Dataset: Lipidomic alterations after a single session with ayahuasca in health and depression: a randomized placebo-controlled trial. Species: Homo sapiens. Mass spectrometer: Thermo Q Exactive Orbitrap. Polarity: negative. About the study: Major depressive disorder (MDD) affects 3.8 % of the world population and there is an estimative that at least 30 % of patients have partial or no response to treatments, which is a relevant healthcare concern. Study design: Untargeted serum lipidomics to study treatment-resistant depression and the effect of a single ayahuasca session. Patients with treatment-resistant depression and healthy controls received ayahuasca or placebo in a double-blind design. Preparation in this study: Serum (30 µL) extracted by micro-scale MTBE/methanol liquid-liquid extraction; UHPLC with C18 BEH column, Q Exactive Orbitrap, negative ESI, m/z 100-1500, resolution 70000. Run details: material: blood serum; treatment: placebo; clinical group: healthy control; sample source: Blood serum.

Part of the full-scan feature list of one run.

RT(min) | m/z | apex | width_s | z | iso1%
3.44 | 395.9827 | 9.5e4 | 16 | - | -
3.44 | 178.9783 | 9.2e4 | 20 | - | -
3.44 | 345.0346 | 9.1e4 | 11 | - | -
3.44 | 257.1028 | 7.8e4 | 10 | - | -
3.44 | 353.9292 | 7.8e4 | 28 | - | -
3.45 | 476.2782 | 2.7e5 | 7 | 1 | 33
3.45 | 295.9203 | 2.2e5 | 133 | - | -
3.45 | 428.9150 | 1.3e5 | 30 | - | -
3.45 | 301.0107 | 1.2e5 | 29 | - | -
3.45 | 222.9765 | 1.1e5 | 20 | - | -
3.45 | 392.8926 | 1.1e5 | 20 | - | -
3.45 | 376.8918 | 9.3e4 | 8 | - | -
3.45 | 313.1654 | 9.1e4 | 62 | - | -
3.45 | 257.1397 | 8.2e4 | 14 | - | -
3.46 | 216.9943 | 4.1e5 | 45 | - | -
3.46 | 375.9957 | 3.6e5 | 21 | - | -
3.46 | 400.9983 | 2.3e5 | 32 | - | -
3.46 | 517.0037 | 2.2e5 | 16 | - | -
3.46 | 532.9816 | 2.0e5 | 23 | - | -
3.46 | 424.8561 | 1.3e5 | 60 | - | -
3.46 | 344.0388 | 1.1e5 | 7 | - | -
3.46 | 316.9125 | 1.1e5 | 12 | - | -
3.46 | 217.0201 | 1.0e5 | 32 | - | -
3.46 | 211.9313 | 9.9e4 | 91 | - | -
3.46 | 444.8638 | 9.5e4 | 54 | - | -
3.46 | 334.9701 | 7.8e4 | 12 | - | -
3.46 | 523.0205 | 7.6e4 | 12 | - | -
3.47 | 334.8967 | 3.0e5 | 116 | - | -
3.47 | 216.9890 | 2.0e5 | 41 | - | -
3.47 | 217.0878 | 2.0e5 | 37 | - | -
3.47 | 201.0176 | 1.4e5 | 12 | - | -
3.47 | 159.0149 | 1.0e5 | 16 | - | -
3.47 | 238.9957 | 8.2e4 | 30 | - | -
3.47 | 218.0428 | 7.7e4 | 7 | - | -
3.48 | 265.1478 | 9.2e4 | 15 | - | -
3.48 | 201.1017 | 8.0e4 | 22 | - | -
3.48 | 194.9818 | 7.8e4 | 32 | - | -
3.50 | 209.9342 | 2.2e5 | 148 | - | -
3.50 | 269.0132 | 1.8e5 | 26 | - | -
3.50 | 201.0356 | 1.4e5 | 4 | - | -
3.50 | 241.1808 | 9.2e4 | 40 | - | -
3.50 | 418.9546 | 8.1e4 | 21 | - | -
3.51 | 373.8976 | 3.1e5 | 79 | - | -
3.51 | 264.9461 | 1.7e5 | 54 | - | -
3.51 | 339.2903 | 8.3e4 | 83 | - | -
3.51 | 184.0102 | 8.1e4 | 21 | - | -
3.52 | 390.9139 | 2.1e5 | 57 | - | -
3.52 | 348.8756 | 2.1e5 | 76 | - | -
3.52 | 442.8666 | 1.7e5 | 113 | - | -
3.52 | 451.8753 | 1.1e5 | 58 | - | -
3.52 | 315.9159 | 1.0e5 | 20 | - | -
3.52 | 259.1552 | 7.6e4 | 28 | - | -
3.53 | 216.9166 | 1.9e5 | 10 | - | -
3.53 | 270.8986 | 1.4e5 | 62 | - | -
3.53 | 125.9001 | 1.3e5 | 20 | - | -
3.53 | 241.1445 | 8.4e4 | 40 | - | -
3.55 | 352.9291 | 5.0e5 | 105 | - | -
3.55 | 141.0119 | 2.4e5 | 19 | - | -
3.56 | 414.8728 | 7.7e4 | 77 | - | -
3.57 | 268.9015 | 2.8e5 | 142 | - | -
3.58 | 286.9508 | 8.5e4 | 52 | - | -
3.61 | 287.9115 | 3.3e5 | 154 | - | -
3.62 | 173.1043 | 1.8e5 | 43 | - | -
3.67 | 146.9719 | 9.6e4 | 5 | - | -
3.68 | 305.2487 | 2.7e5 | 7 | 1 | 28
3.68 | 236.9532 | 1.6e5 | 90 | - | -
3.68 | 303.1817 | 1.3e5 | 9 | - | -
3.72 | 376.8916 | 1.1e5 | 9 | - | -
3.72 | 114.9363 | 7.9e4 | 40 | - | -
3.73 | 433.9552 | 1.6e5 | 79 | - | -
3.73 | 125.9000 | 1.5e5 | 5 | - | -
3.74 | 141.0114 | 2.6e5 | 35 | - | -
3.74 | 289.9087 | 1.5e5 | 69 | - | -
3.74 | 146.9598 | 1.2e5 | 7 | - | -
3.74 | 508.8126 | 1.0e5 | 46 | - | -
3.77 | 543.2977 | 2.1e5 | 7 | 1 | 43
3.78 | 154.0622 | 1.0e5 | 21 | - | -
3.78 | 329.1607 | 8.8e4 | 63 | - | -
3.78 | 472.9168 | 8.6e4 | 53 | - | -
3.79 | 225.1133 | 7.7e4 | 24 | - | -
3.81 | 290.9060 | 1.1e5 | 42 | - | -
3.83 | 125.9001 | 1.0e5 | 6 | - | -
3.84 | 140.9863 | 1.1e5 | 62 | - | -
3.85 | 213.1136 | 8.1e4 | 59 | - | -
3.86 | 358.9516 | 8.6e4 | 23 | - | -
3.88 | 146.9717 | 1.1e5 | 11 | - | -
3.88 | 364.9282 | 1.1e5 | 73 | - | -
3.88 | 265.1480 | 7.9e4 | 10 | - | -
3.89 | 365.8886 | 1.4e5 | 140 | - | -
3.89 | 141.0628 | 1.1e5 | 12 | - | -
3.91 | 366.8859 | 3.0e5 | 121 | - | -
3.91 | 216.9184 | 1.4e5 | 30 | - | -
3.91 | 140.9724 | 1.2e5 | 27 | - | -
3.91 | 593.4787 | 8.3e4 | 23 | - | -
3.91 | 452.8734 | 7.6e4 | 37 | - | -
3.92 | 123.9021 | 3.1e5 | 359 | - | -
3.92 | 146.9716 | 1.2e5 | 12 | - | -
3.94 | 125.9002 | 1.3e5 | 6 | - | -
3.94 | 547.8629 | 1.1e5 | 15 | - | -
3.94 | 316.9249 | 8.3e4 | 91 | - | -
3.95 | 385.9705 | 1.4e5 | 91 | - | -
3.95 | 286.9509 | 9.0e4 | 26 | - | -
3.95 | 117.0558 | 8.8e4 | 25 | - | -
3.95 | 406.9362 | 8.1e4 | 58 | - | -
3.96 | 412.8740 | 1.2e5 | 83 | - | -
3.97 | 413.2220 | 4.7e5 | 8 | 1 | 23
3.97 | 336.8938 | 1.4e5 | 32 | - | -
3.97 | 419.2397 | 1.3e5 | 9 | - | -
3.97 | 125.0432 | 7.7e4 | 42 | - | -
3.99 | 397.2444 | 1.2e5 | 7 | - | -
3.99 | 125.9001 | 1.0e5 | 6 | - | -
3.99 | 393.2677 | 8.4e4 | 7 | - | -
4.00 | 429.1980 | 9.9e4 | 8 | - | -
4.02 | 495.2253 | 1.1e5 | 10 | - | -
4.02 | 435.8611 | 8.8e4 | 88 | - | -
4.02 | 490.8733 | 8.6e4 | 19 | - | -
4.02 | 300.9120 | 7.7e4 | 21 | - | -
4.04 | 241.1446 | 9.4e4 | 44 | - | -
4.06 | 229.1443 | 7.6e4 | 22 | - | -
4.07 | 217.0879 | 1.3e5 | 29 | - | -
4.07 | 122.0329 | 1.3e5 | 12 | - | -
4.07 | 146.9716 | 1.0e5 | 7 | - | -
4.08 | 141.0612 | 1.2e5 | 15 | - | -
4.08 | 139.0231 | 8.4e4 | 12 | - | -
4.11 | 141.0123 | 2.0e5 | 15 | - | -
4.11 | 125.9001 | 1.4e5 | 8 | - | -
4.11 | 131.0613 | 8.9e4 | 5 | - | -
4.11 | 470.8282 | 7.7e4 | 13 | - | -
4.13 | 146.9597 | 1.1e5 | 5 | - | -
4.17 | 146.9720 | 1.2e5 | 32 | - | -
4.21 | 141.0112 | 2.5e5 | 29 | - | -
4.21 | 141.0622 | 9.7e4 | 7 | - | -
4.22 | 253.1445 | 8.2e4 | 26 | - | -
4.23 | 125.9000 | 1.1e5 | 6 | - | -
4.24 | 216.9889 | 1.1e5 | 29 | - | -
4.26 | 145.0983 | 2.0e5 | 46 | - | -
4.28 | 358.9513 | 7.9e4 | 18 | - | -
4.29 | 223.7982 | 1.1e5 | 18 | - | -
4.29 | 332.8840 | 8.5e4 | 21 | - | -
4.30 | 376.8911 | 9.3e4 | 15 | - | -
4.30 | 243.1602 | 8.3e4 | 85 | - | -
4.32 | 141.0611 | 1.1e5 | 18 | - | -
4.32 | 145.0870 | 8.7e4 | 19 | - | -
4.32 | 183.0047 | 8.0e4 | 31 | - | -
4.33 | 452.0724 | 9.4e4 | 10 | - | -
4.33 | 173.0455 | 8.9e4 | 17 | - | -
4.33 | 221.8004 | 7.9e4 | 88 | - | -
4.33 | 270.2523 | 7.6e4 | 10 | - | -
4.34 | 380.0327 | 4.7e5 | 10 | 1 | 21
4.34 | 125.9000 | 1.4e5 | 15 | - | -
4.35 | 250.9815 | 4.5e5 | 24 | - | -
4.35 | 307.9932 | 3.6e5 | 14 | - | -
4.35 | 353.0136 | 2.9e5 | 14 | 1 | 28
4.35 | 519.2794 | 2.3e5 | 7 | 1 | 27
4.35 | 381.2798 | 1.2e5 | 7 | - | -
4.37 | 278.0007 | 4.0e5 | 29 | - | -
4.37 | 252.9787 | 2.0e5 | 16 | - | -
4.37 | 282.9710 | 1.4e5 | 10 | - | -
4.37 | 129.0194 | 7.9e4 | 17 | - | -
4.38 | 130.9922 | 1.4e5 | 61 | - | -
4.38 | 471.2825 | 8.9e4 | 11 | - | -
4.39 | 490.2501 | 8.6e4 | 10 | - | -
4.39 | 224.0233 | 8.5e4 | 42 | - | -
4.40 | 299.1499 | 8.1e4 | 48 | - | -
4.42 | 331.2643 | 2.2e5 | 6 | - | -
4.42 | 452.2780 | 1.4e5 | 7 | - | -
4.42 | 423.2602 | 1.1e5 | 7 | - | -
4.42 | 687.5420 | 1.0e5 | 7 | - | -
4.42 | 217.1081 | 8.0e4 | 43 | - | -
4.42 | 376.8916 | 7.7e4 | 20 | - | -
4.43 | 419.2832 | 1.9e5 | 7 | - | -
4.43 | 455.2139 | 1.4e5 | 6 | - | -
4.43 | 218.9632 | 1.1e5 | 30 | - | -
4.43 | 113.0245 | 7.7e4 | 16 | - | -
4.44 | 349.2362 | 8.1e4 | 7 | - | -
4.45 | 521.2395 | 1.9e5 | 7 | - | -
4.45 | 445.2553 | 1.9e5 | 5 | - | -
4.45 | 449.2763 | 1.1e5 | 6 | - | -
4.47 | 572.8052 | 9.7e4 | 82 | - | -
4.47 | 186.1136 | 9.6e4 | 43 | - | -
4.47 | 271.2281 | 9.4e4 | 94 | - | -
4.47 | 112.0016 | 9.3e4 | 74 | - | -
4.47 | 117.0558 | 9.2e4 | 55 | - | -
4.47 | 415.2336 | 7.7e4 | 13 | - | -
4.48 | 412.8738 | 7.7e4 | 34 | - | -
4.49 | 140.9733 | 1.0e5 | 5 | - | -
4.49 | 216.9196 | 9.4e4 | 5 | - | -
4.51 | 194.9399 | 8.0e4 | 35 | - | -
4.53 | 125.9001 | 8.8e4 | 12 | - | -
4.53 | 301.0776 | 7.6e4 | 10 | - | -
4.54 | 217.0858 | 9.5e4 | 15 | - | -
4.58 | 315.1451 | 9.9e4 | 47 | - | -
4.60 | 361.0122 | 8.1e4 | 50 | - | -
4.61 | 141.0619 | 1.3e5 | 19 | - | -
4.62 | 478.2937 | 1.2e5 | 6 | - | -
4.62 | 131.0614 | 7.9e4 | 21 | - | -
4.64 | 270.2523 | 1.9e5 | 13 | - | -
4.64 | 146.9722 | 1.2e5 | 9 | - | -
4.66 | 413.2908 | 9.8e4 | 4 | - | -
4.67 | 230.0281 | 7.8e4 | 55 | - | -
4.69 | 140.9734 | 1.0e5 | 7 | - | -
4.69 | 216.9198 | 1.0e5 | 7 | - | -
4.70 | 375.2752 | 2.0e5 | 7 | - | -
4.71 | 564.3444 | 2.0e5 | 6 | 1 | 42
4.71 | 216.9885 | 1.1e5 | 21 | - | -
4.72 | 275.0264 | 8.6e4 | 10 | - | -
4.73 | 389.0764 | 7.9e4 | 47 | - | -
4.75 | 816.5761 | 1.4e5 | 66 | - | -
4.75 | 140.9722 | 1.3e5 | 47 | - | -
4.75 | 375.1662 | 7.9e4 | 51 | - | -
4.77 | 125.9001 | 9.3e4 | 9 | - | -
4.78 | 602.3467 | 1.1e5 | 10 | - | -
4.80 | 241.1446 | 8.9e4 | 26 | - | -
4.80 | 229.1443 | 8.8e4 | 51 | - | -
4.81 | 307.2643 | 3.5e5 | 7 | 1 | 20
4.81 | 301.0778 | 7.6e4 | 13 | - | -
4.83 | 469.8853 | 1.4e5 | 42 | - | -
4.83 | 327.2541 | 8.7e4 | 49 | - | -
4.86 | 146.9716 | 1.1e5 | 9 | - | -
4.86 | 352.9487 | 7.6e4 | 53 | - | -
4.88 | 253.1444 | 9.4e4 | 36 | - | -
4.88 | 125.9001 | 9.2e4 | 10 | - | -
4.89 | 626.3468 | 1.7e5 | 10 | 1 | 41
4.89 | 275.0263 | 8.2e4 | 9 | - | -
4.91 | 141.0113 | 2.7e5 | 32 | - | -
4.91 | 141.0243 | 1.3e5 | 86 | - | -
4.92 | 217.0882 | 1.3e5 | 34 | - | -
4.93 | 624.2361 | 7.8e4 | 12 | - | -
4.93 | 173.0455 | 7.7e4 | 9 | - | -
4.94 | 595.4944 | 1.1e5 | 29 | - | -
4.94 | 418.9131 | 8.8e4 | 57 | - | -
4.96 | 141.0114 | 2.7e5 | 16 | - | -
4.96 | 197.9631 | 1.7e5 | 58 | - | -
4.96 | 463.3277 | 7.8e4 | 4 | - | -
4.97 | 375.1661 | 7.9e4 | 5 | - | -
5.01 | 490.8733 | 9.5e4 | 32 | - | -
5.02 | 141.0260 | 8.0e4 | 40 | - | -
5.03 | 457.9984 | 7.6e4 | 24 | - | -
5.04 | 146.9719 | 1.2e5 | 21 | - | -
5.04 | 614.9843 | 8.1e4 | 48 | - | -
5.04 | 345.1554 | 7.6e4 | 24 | - | -
5.05 | 140.9726 | 1.3e5 | 22 | - | -
5.05 | 548.2581 | 8.6e4 | 30 | - | -
5.09 | 276.9314 | 9.4e4 | 137 | - | -
5.10 | 552.3308 | 1.7e5 | 10 | 1 | 30
5.10 | 356.9766 | 7.9e4 | 8 | - | -
5.13 | 344.9990 | 8.0e4 | 50 | - | -
5.14 | 578.3463 | 3.4e5 | 9 | 1 | 32
5.14 | 146.9722 | 1.3e5 | 10 | - | -
5.15 | 217.0861 | 1.0e5 | 10 | - | -
5.15 | 470.2608 | 9.7e4 | 25 | - | -
5.15 | 216.9157 | 8.8e4 | 10 | - | -
5.15 | 216.9859 | 8.8e4 | 7 | - | -
5.17 | 411.1615 | 1.6e5 | 6 | - | -
5.17 | 215.1653 | 8.1e4 | 18 | - | -
5.18 | 390.3124 | 4.7e5 | 51 | 1 | 18
5.18 | 146.9599 | 1.1e5 | 7 | - | -
5.19 | 141.0117 | 2.5e5 | 21 | - | -
5.19 | 295.2642 | 1.2e5 | 15 | - | -
5.22 | 375.2753 | 3.1e5 | 6 | - | -
5.22 | 541.3229 | 9.3e4 | 8 | - | -
5.22 | 211.9314 | 8.3e4 | 25 | - | -
5.22 | 490.8732 | 7.7e4 | 15 | - | -
5.23 | 681.2963 | 1.4e5 | 4 | - | -
5.23 | 671.2681 | 1.3e5 | 7 | - | -
5.23 | 698.2866 | 1.0e5 | 4 | - | -
5.23 | 146.9715 | 1.0e5 | 4 | - | -
5.23 | 864.5756 | 9.3e4 | 41 | 1 | 65
5.23 | 122.0329 | 9.3e4 | 45 | - | -
5.23 | 205.1599 | 7.7e4 | 8 | - | -
5.23 | 176.9810 | 7.6e4 | 34 | - | -
5.25 | 465.2731 | 1.1e5 | 8 | - | -
5.25 | 127.9966 | 9.9e4 | 6 | - | -
5.26 | 234.9758 | 8.1e4 | 41 | - | -
5.28 | 190.8946 | 1.4e5 | 180 | - | -
5.28 | 146.9720 | 1.1e5 | 9 | - | -
5.28 | 435.8612 | 8.6e4 | 9 | - | -
5.31 | 140.9730 | 1.3e5 | 15 | - | -
5.31 | 329.1607 | 9.4e4 | 63 | - | -
5.31 | 567.2246 | 8.3e4 | 54 | - | -
5.31 | 433.9551 | 7.7e4 | 8 | - | -
5.33 | 146.9593 | 9.4e4 | 4 | - | -
5.33 | 229.1443 | 8.0e4 | 8 | - | -
5.35 | 316.9249 | 9.5e4 | 16 | - | -
5.35 | 116.0798 | 8.4e4 | 13 | - | -
5.38 | 125.9001 | 1.2e5 | 38 | - | -
5.40 | 520.2817 | 3.0e5 | 9 | - | -
5.40 | 411.1618 | 1.3e5 | 10 | - | -
5.40 | 216.9890 | 1.2e5 | 33 | - | -
5.40 | 369.3010 | 1.1e5 | 7 | - | -
5.40 | 442.9797 | 1.1e5 | 20 | - | -
5.40 | 378.9854 | 9.3e4 | 9 | - | -
5.40 | 149.0607 | 8.5e4 | 14 | - | -
5.41 | 471.2816 | 1.8e5 | 12 | - | -
5.41 | 125.0972 | 1.4e5 | 46 | - | -
5.41 | 301.1290 | 9.9e4 | 10 | - | -
5.43 | 159.0662 | 2.4e5 | 8 | - | -
5.43 | 300.0803 | 1.9e5 | 7 | - | -
5.43 | 207.0121 | 1.8e5 | 10 | - | -
5.43 | 317.1606 | 1.8e5 | 9 | - | -
5.43 | 178.0955 | 1.3e5 | 11 | - | -
5.43 | 227.1290 | 1.2e5 | 12 | - | -
5.43 | 155.1078 | 1.1e5 | 25 | - | -
5.43 | 187.1340 | 9.6e4 | 118 | - | -
5.43 | 255.1240 | 9.5e4 | 12 | - | -
5.44 | 390.3209 | 2.7e5 | 5 | - | -
5.44 | 337.2365 | 2.4e5 | 10 | - | -
5.44 | 619.2998 | 1.9e5 | 9 | - | -
5.44 | 613.5407 | 1.8e5 | 4 | - | -
5.44 | 168.0198 | 1.7e5 | 13 | - | -
5.44 | 283.1915 | 1.5e5 | 7 | - | -
5.44 | 313.1652 | 1.4e5 | 15 | - | -
5.44 | 173.0454 | 1.3e5 | 12 | - | -
5.44 | 246.9942 | 1.3e5 | 15 | - | -
5.44 | 271.1190 | 1.2e5 | 35 | - | -
5.44 | 271.2280 | 1.2e5 | 12 | - | -
5.44 | 145.0869 | 1.1e5 | 10 | - | -
5.44 | 289.1298 | 1.0e5 | 4 | - | -
5.44 | 157.0506 | 9.9e4 | 49 | - | -
5.44 | 413.2198 | 9.4e4 | 4 | - | -
5.44 | 300.2626 | 9.1e4 | 5 | - | -
5.44 | 117.0558 | 8.3e4 | 91 | - | -
5.45 | 591.2796 | 3.6e5 | 7 | 1 | 48
5.45 | 389.0784 | 3.4e5 | 6 | - | -
5.45 | 507.3541 | 3.2e5 | 7 | - | -
5.45 | 392.2656 | 3.1e5 | 7 | 1 | 36
5.45 | 585.5102 | 3.0e5 | 6 | - | -
5.45 | 326.1878 | 2.9e5 | 7 | - | -
5.45 | 312.1723 | 2.8e5 | 10 | - | -
5.45 | 372.2752 | 2.8e5 | 4 | - | -
5.45 | 141.0114 | 2.7e5 | 16 | - | -
5.45 | 242.2207 | 2.6e5 | 31 | - | -
5.45 | 213.0257 | 2.4e5 | 8 | - | -
5.45 | 339.2905 | 2.3e5 | 10 | - | -
5.45 | 496.3135 | 1.8e5 | 11 | - | -
5.45 | 382.0128 | 1.6e5 | 60 | - | -
5.45 | 437.2757 | 1.6e5 | 6 | - | -
5.45 | 259.1188 | 1.3e5 | 12 | - | -
5.45 | 547.3109 | 1.3e5 | 9 | - | -
5.45 | 161.0455 | 1.3e5 | 13 | - | -
5.45 | 259.1553 | 1.3e5 | 10 | - | -
5.45 | 163.0401 | 1.3e5 | 20 | - | -
5.45 | 139.0070 | 1.2e5 | 7 | - | -
5.45 | 157.0355 | 1.1e5 | 7 | - | -
5.45 | 169.0169 | 1.1e5 | 9 | - | -
5.45 | 179.0714 | 1.0e5 | 9 | - | -
5.45 | 295.2643 | 9.6e4 | 4 | - | -
5.46 | 389.0882 | 5.0e5 | 6 | - | -
5.46 | 615.3236 | 4.7e5 | 4 | 1 | 32
5.46 | 389.5011 | 4.4e5 | 6 | - | -
5.46 | 531.2837 | 1.8e5 | 9 | - | -
5.46 | 430.9912 | 1.7e5 | 8 | - | -
5.46 | 449.0970 | 1.5e5 | 5 | - | -
5.46 | 359.1716 | 1.5e5 | 11 | - | -
5.46 | 215.1290 | 1.4e5 | 24 | - | -
5.46 | 248.0801 | 1.4e5 | 10 | - | -
5.46 | 476.9844 | 1.4e5 | 7 | - | -
5.46 | 171.0665 | 1.2e5 | 3 | - | -
5.46 | 514.3041 | 1.2e5 | 6 | - | -
5.46 | 327.1809 | 1.2e5 | 8 | - | -
5.46 | 359.2070 | 1.1e5 | 7 | - | -
5.46 | 361.0125 | 1.1e5 | 12 | - | -
5.46 | 301.1658 | 1.0e5 | 25 | - | -
5.46 | 331.1762 | 1.0e5 | 18 | - | -
5.46 | 343.1765 | 9.9e4 | 16 | - | -
5.46 | 371.1712 | 9.5e4 | 8 | - | -
5.46 | 437.0248 | 8.8e4 | 7 | - | -
5.46 | 347.1712 | 8.3e4 | 17 | - | -
5.47 | 265.1481 | 2.8e5 | 4 | - | -
5.47 | 538.9988 | 2.5e5 | 7 | - | -
5.47 | 445.2572 | 2.1e5 | 7 | - | -
5.47 | 198.0522 | 2.0e5 | 10 | - | -
5.47 | 340.2034 | 1.8e5 | 7 | - | -
5.47 | 381.3373 | 1.7e5 | 7 | - | -
5.47 | 173.0819 | 1.7e5 | 15 | - | -
5.47 | 299.1497 | 1.6e5 | 12 | - | -
5.47 | 257.1396 | 1.3e5 | 8 | - | -
5.47 | 223.0281 | 1.3e5 | 7 | - | -
5.47 | 357.1922 | 1.2e5 | 10 | - | -
5.47 | 243.1602 | 1.1e5 | 29 | - | -
5.47 | 245.1031 | 1.0e5 | 11 | - | -
5.47 | 387.2027 | 9.9e4 | 15 | - | -
5.47 | 287.0443 | 9.8e4 | 9 | - | -
5.47 | 202.9970 | 9.6e4 | 12 | - | -
5.47 | 197.0821 | 9.5e4 | 10 | - | -
5.47 | 183.0330 | 9.3e4 | 12 | - | -
5.47 | 403.1975 | 9.2e4 | 23 | - | -
5.47 | 203.0926 | 8.7e4 | 12 | - | -
5.49 | 355.0109 | 4.0e5 | 9 | - | -
5.49 | 618.2988 | 3.7e5 | 8 | - | -
5.49 | 115.9208 | 2.7e5 | 13 | - | -
5.49 | 199.0977 | 1.8e5 | 10 | - | -
5.49 | 315.1452 | 1.5e5 | 11 | - | -
5.49 | 276.9430 | 1.1e5 | 9 | - | -
5.49 | 408.8699 | 1.1e5 | 42 | - | -
5.49 | 241.1447 | 1.0e5 | 12 | - | -
5.49 | 175.0975 | 9.2e4 | 44 | - | -
5.49 | 371.2074 | 8.2e4 | 7 | - | -
5.50 | 158.9754 | 4.2e5 | 11 | - | -
5.50 | 513.3027 | 2.6e5 | 8 | - | -
